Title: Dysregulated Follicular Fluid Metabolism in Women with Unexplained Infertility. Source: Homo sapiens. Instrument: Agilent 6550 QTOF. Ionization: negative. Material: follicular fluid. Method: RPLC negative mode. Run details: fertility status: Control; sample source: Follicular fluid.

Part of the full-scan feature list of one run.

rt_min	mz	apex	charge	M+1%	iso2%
22.53	266.979	4.6e2	-	-	-
22.53	326.983	3.8e2	-	-	-
22.55	270.792	6.1e2	-	-	-
22.55	212.889	4.3e2	-	-	-
22.55	142.988	4.0e2	-	-	-
22.56	159.841	9.5e2	-	-	-
22.56	157.904	6.6e2	-	-	-
22.56	126.899	4.1e2	-	-	-
22.56	181.835	3.4e2	-	-	-
22.58	266.795	7.2e2	-	-	-
22.58	170.981	5.8e2	-	-	-
22.58	254.764	5.2e2	-	-	-
22.58	194.901	5.0e2	-	-	-
22.58	258.994	4.8e2	-	-	-
22.58	279.226	3.4e2	-	-	-
22.58	151.916	3.3e2	-	-	-
22.58	190.989	3.2e2	-	-	-
22.60	174.918	1.7e3	-	-	-
22.60	270.903	1.6e3	-	-	-
22.60	134.863	1.4e3	-	-	-
22.60	180.984	9.2e2	-	-	-
22.60	210.944	7.2e2	-	-	-
22.60	281.240	5.0e2	-	-	-
22.60	270.859	4.7e2	-	-	-
22.61	190.887	6.3e2	-	-	-
22.61	186.995	5.1e2	-	-	-
22.61	306.995	4.1e2	-	-	-
22.61	317.823	2.9e2	-	-	-
22.63	196.982	5.2e2	-	-	-
22.63	127.866	4.7e2	-	-	-
22.63	261.808	4.1e2	-	-	-
22.63	140.949	3.9e2	-	-	-
22.63	310.905	3.8e2	-	-	-
22.63	173.839	3.4e2	-	-	-
22.63	110.921	3.3e2	-	-	-
22.65	192.882	7.1e2	-	-	-
22.65	312.902	5.5e2	-	-	-
22.67	218.985	6.0e2	-	-	-
22.67	212.850	4.1e2	-	-	-
22.67	114.929	4.1e2	-	-	-
22.67	112.919	2.4e2	-	-	-
22.70	232.921	9.0e2	-	-	-
22.70	158.975	5.9e2	-	-	-
22.70	210.837	5.1e2	-	-	-
22.70	130.962	4.4e2	-	-	-
22.70	322.734	3.7e2	-	-	-
22.72	178.973	8.6e2	-	-	-
22.72	278.937	5.0e2	-	-	-
22.73	331.913	6.9e2	-	-	-
22.73	260.755	4.7e2	-	-	-
22.73	187.868	4.2e2	-	-	-
22.75	150.854	9.2e2	-	-	-
22.75	162.998	5.4e2	-	-	-
22.77	222.835	6.1e2	-	-	-
22.77	222.918	5.4e2	-	-	-
22.77	372.927	3.6e2	-	-	-
22.78	208.897	8.0e2	-	-	-
22.78	254.981	7.1e2	-	-	-
22.78	272.901	6.0e2	-	-	-
22.82	180.854	5.2e2	-	-	-
22.83	270.794	6.5e2	-	-	-
22.83	144.941	5.9e2	-	-	-
22.83	334.989	3.7e2	-	-	-
22.85	172.949	7.4e2	-	-	-
22.85	142.917	3.5e2	-	-	-
22.87	178.970	7.8e2	-	-	-
22.87	177.841	6.3e2	-	-	-
22.87	250.898	5.9e2	-	-	-
22.87	228.847	3.7e2	-	-	-
22.90	296.945	3.7e2	-	-	-
